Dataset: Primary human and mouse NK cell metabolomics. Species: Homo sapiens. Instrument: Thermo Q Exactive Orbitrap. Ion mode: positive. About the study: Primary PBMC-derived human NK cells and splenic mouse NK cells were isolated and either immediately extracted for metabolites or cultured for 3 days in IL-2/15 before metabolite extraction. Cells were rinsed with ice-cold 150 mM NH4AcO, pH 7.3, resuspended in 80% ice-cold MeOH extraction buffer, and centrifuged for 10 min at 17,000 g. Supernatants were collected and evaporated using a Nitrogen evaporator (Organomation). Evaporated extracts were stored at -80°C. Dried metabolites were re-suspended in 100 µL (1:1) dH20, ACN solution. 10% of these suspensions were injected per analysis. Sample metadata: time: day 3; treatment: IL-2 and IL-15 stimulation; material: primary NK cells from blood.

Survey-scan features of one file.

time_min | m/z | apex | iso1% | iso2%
16.63 | 262.912 | 5.1e3 | - | -
16.63 | 676.770 | 4.1e3 | - | -
16.63 | 177.127 | 3.8e3 | - | -
16.63 | 76.076 | 3.6e3 | - | -
16.63 | 176.122 | 3.6e3 | - | -
16.63 | 246.133 | 3.5e3 | - | -
16.68 | 226.936 | 5.0e4 | - | -
16.68 | 292.908 | 4.2e4 | 13 | 13
16.68 | 212.084 | 4.0e4 | - | -
16.68 | 268.893 | 2.9e4 | - | -
16.68 | 358.879 | 2.2e4 | - | -
16.68 | 308.885 | 2.0e4 | - | -
16.68 | 212.108 | 1.6e4 | 23 | -
16.68 | 398.871 | 1.3e4 | - | -
16.68 | 464.843 | 1.2e4 | - | -
16.68 | 316.187 | 9.8e3 | - | -
16.68 | 570.807 | 7.5e3 | - | -
16.68 | 357.989 | 6.4e3 | - | -
16.68 | 317.996 | 5.8e3 | - | -
16.68 | 314.902 | 5.1e3 | - | -
16.68 | 198.123 | 5.0e3 | - | -
16.68 | 199.144 | 4.9e3 | - | -
16.68 | 440.827 | 4.5e3 | - | -
16.68 | 250.177 | 4.2e3 | - | -
16.68 | 83.086 | 4.0e3 | - | -
16.68 | 119.082 | 3.9e3 | - | -
16.68 | 388.850 | 3.8e3 | - | -
16.68 | 149.132 | 3.6e3 | - | -
16.74 | 186.944 | 8.5e4 | - | -
16.74 | 226.904 | 1.5e4 | - | -
16.74 | 119.090 | 1.1e4 | - | -
16.74 | 228.933 | 7.4e3 | - | -
16.74 | 332.868 | 6.7e3 | - | -
16.74 | 332.900 | 6.6e3 | - | -
16.74 | 244.902 | 5.6e3 | - | -
16.74 | 112.108 | 4.9e3 | - | -
16.74 | 235.921 | 4.4e3 | - | -
16.74 | 398.840 | 4.4e3 | - | -
16.74 | 484.894 | 3.7e3 | - | -
16.74 | 238.179 | 3.5e3 | - | -
16.74 | 406.188 | 3.3e3 | - | -
16.80 | 164.930 | 2.2e4 | - | -
16.80 | 120.081 | 6.5e3 | - | -
16.80 | 360.322 | 6.1e3 | - | -
16.80 | 128.947 | 4.2e3 | - | -
16.80 | 445.119 | 3.6e3 | - | -
16.80 | 169.097 | 3.3e3 | - | -
16.80 | 103.087 | 3.2e3 | - | -
16.86 | 212.081 | 1.5e4 | - | -
16.86 | 142.948 | 1.1e4 | - | -
16.86 | 120.066 | 1.0e4 | - | -
16.86 | 152.070 | 4.9e3 | - | -
16.86 | 203.184 | 4.5e3 | - | -
16.86 | 228.232 | 4.1e3 | - | -
16.86 | 370.233 | 4.0e3 | - | -
16.92 | 164.920 | 9.3e3 | - | -
16.92 | 112.076 | 7.9e3 | - | -
16.92 | 141.113 | 5.6e3 | - | -
16.92 | 381.296 | 4.9e3 | - | -
16.92 | 378.904 | 4.8e3 | - | -
16.92 | 195.138 | 4.1e3 | - | -
16.92 | 101.025 | 3.6e3 | - | -
16.92 | 182.117 | 3.5e3 | - | -
16.92 | 138.091 | 3.5e3 | - | -
16.92 | 156.980 | 3.2e3 | - | -
16.98 | 350.898 | 4.5e3 | - | -
16.98 | 124.112 | 4.0e3 | - | -
16.98 | 444.846 | 3.5e3 | - | -
16.98 | 123.964 | 2.9e3 | - | -
17.04 | 202.068 | 3.3e4 | - | -
17.04 | 117.066 | 8.0e3 | - | -
17.04 | 181.939 | 6.3e3 | - | -
17.04 | 138.066 | 4.7e3 | - | -
17.04 | 213.123 | 4.7e3 | - | -
17.04 | 216.095 | 3.6e3 | - | -
17.04 | 186.221 | 3.2e3 | - | -
17.09 | 188.941 | 1.2e4 | - | -
17.09 | 132.102 | 5.5e3 | - | -
17.09 | 140.070 | 5.4e3 | - | -
17.09 | 272.914 | 5.0e3 | - | -
17.09 | 212.164 | 4.9e3 | - | -
17.09 | 224.127 | 4.7e3 | - | -
17.09 | 234.089 | 4.2e3 | - | -
17.09 | 244.133 | 3.2e3 | - | -
17.09 | 163.029 | 3.1e3 | - | -
17.15 | 212.033 | 3.3e4 | - | -
17.15 | 296.051 | 1.0e4 | - | -
17.15 | 240.930 | 9.7e3 | - | -
17.15 | 242.914 | 5.8e3 | - | -
17.15 | 185.117 | 3.7e3 | - | -
17.21 | 362.022 | 6.6e3 | - | -
17.21 | 212.072 | 4.2e3 | - | -
17.21 | 148.097 | 2.9e3 | - | -
17.27 | 215.223 | 3.3e3 | - | -
17.33 | 252.025 | 1.2e4 | - | -
17.33 | 244.934 | 8.2e3 | - | -
17.33 | 141.113 | 5.6e3 | - | -
17.33 | 126.066 | 3.9e3 | - | -
17.39 | 137.071 | 4.2e3 | - | -
17.39 | 204.913 | 4.0e3 | - | -
17.39 | 220.887 | 3.2e3 | - | -
17.39 | 196.097 | 3.0e3 | - | -
17.44 | 234.185 | 1.2e4 | - | -
17.44 | 218.955 | 3.5e3 | - | -
17.44 | 246.133 | 3.2e3 | - | -
17.44 | 98.097 | 2.9e3 | - | -
17.50 | 168.096 | 6.2e3 | - | -
17.50 | 262.912 | 4.3e3 | - | -
17.50 | 92.071 | 4.2e3 | - | -
17.50 | 234.064 | 4.1e3 | - | -
17.50 | 266.914 | 4.1e3 | - | -
17.50 | 329.004 | 3.6e3 | - | -
17.50 | 393.285 | 3.6e3 | - | -
17.50 | 165.070 | 3.1e3 | - | -
17.50 | 360.876 | 3.1e3 | - | -
17.56 | 88.076 | 8.9e4 | - | -
17.56 | 400.856 | 4.6e3 | - | -
17.56 | 213.110 | 3.5e3 | - | -
17.56 | 146.165 | 2.9e3 | - | -
17.62 | 306.902 | 5.3e3 | - | -
17.62 | 228.123 | 5.0e3 | - | -
17.62 | 122.970 | 4.5e3 | - | -
17.62 | 163.079 | 4.3e3 | - | -
17.62 | 370.233 | 3.8e3 | - | -
17.62 | 121.973 | 3.6e3 | - | -
17.62 | 138.091 | 3.5e3 | - | -
17.62 | 149.096 | 3.3e3 | - | -
17.67 | 143.081 | 8.5e3 | - | -
17.67 | 220.132 | 8.3e3 | - | -
17.67 | 222.920 | 5.1e3 | - | -
17.67 | 256.058 | 4.7e3 | - | -
17.67 | 203.184 | 4.3e3 | - | -
17.67 | 144.138 | 3.8e3 | - | -
17.67 | 266.013 | 3.5e3 | - | -
17.67 | 156.110 | 3.5e3 | - | -
17.67 | 209.060 | 2.7e3 | - | -
17.73 | 203.052 | 3.0e4 | - | -
17.73 | 187.945 | 1.1e4 | - | -
17.73 | 362.897 | 9.2e3 | - | -
17.73 | 165.091 | 6.1e3 | - | -
17.73 | 227.937 | 6.1e3 | - | -
17.73 | 180.102 | 5.1e3 | - | -
17.73 | 234.089 | 5.0e3 | - | -
17.73 | 353.265 | 5.0e3 | - | -
17.73 | 200.201 | 5.0e3 | - | -
17.73 | 326.883 | 4.8e3 | - | -
17.73 | 200.164 | 4.4e3 | - | -
17.73 | 145.049 | 3.9e3 | - | -
17.73 | 240.122 | 3.6e3 | - | -
17.73 | 89.071 | 3.5e3 | - | -
17.73 | 262.143 | 2.8e3 | - | -
17.79 | 143.039 | 6.4e4 | - | -
17.79 | 162.953 | 1.1e4 | - | -
17.79 | 206.943 | 6.0e3 | - | -
17.79 | 203.956 | 5.9e3 | - | -
17.79 | 171.101 | 3.9e3 | - | -
17.79 | 105.070 | 3.8e3 | - | -
17.79 | 135.076 | 3.6e3 | - | -
17.79 | 168.102 | 3.1e3 | - | -
17.85 | 180.964 | 2.7e4 | - | -
17.85 | 136.950 | 1.8e4 | - | -
17.85 | 284.927 | 7.8e3 | - | -
17.85 | 137.025 | 5.5e3 | - | -
17.85 | 218.138 | 3.1e3 | - | -
17.85 | 139.982 | 2.9e3 | - | -
17.90 | 322.879 | 6.7e3 | - | -
17.90 | 264.149 | 4.2e3 | - | -
17.90 | 80.980 | 3.0e3 | - | -
17.96 | 444.845 | 3.7e3 | - | -
17.96 | 332.185 | 3.3e3 | - | -
17.96 | 138.066 | 3.2e3 | - | -
18.02 | 202.921 | 4.7e4 | - | -
18.02 | 162.929 | 2.7e4 | - | -
18.02 | 120.972 | 2.4e4 | - | -
18.02 | 406.188 | 4.8e3 | - | -
18.02 | 97.029 | 4.4e3 | - | -
18.02 | 169.133 | 3.7e3 | - | -
18.02 | 141.127 | 3.4e3 | - | -
18.08 | 170.081 | 3.2e3 | - | -
18.13 | 182.117 | 3.4e3 | - | -
18.13 | 154.122 | 2.7e3 | - | -
18.19 | 215.076 | 3.8e3 | - | -
18.19 | 393.285 | 3.5e3 | - | -
18.19 | 583.275 | 3.4e3 | - | -
18.25 | 380.020 | 4.3e3 | - | -
18.30 | 101.071 | 3.9e3 | - | -
18.30 | 129.127 | 3.3e3 | - | -
18.36 | 224.881 | 5.0e3 | - | -
18.36 | 177.091 | 3.6e3 | - | -
18.36 | 202.107 | 3.4e3 | - | -
18.42 | 137.025 | 3.7e3 | - | -
18.47 | 112.076 | 6.9e3 | - | -
18.47 | 121.973 | 4.0e3 | - | -
18.53 | 184.889 | 8.0e3 | - | -
18.59 | 271.143 | 8.3e4 | 7 | 5
18.59 | 143.039 | 7.0e4 | - | -
18.59 | 144.102 | 3.3e3 | - | -
18.59 | 91.095 | 2.8e3 | - | -
18.65 | 344.886 | 3.7e3 | - | -
18.65 | 290.268 | 3.3e3 | - | -
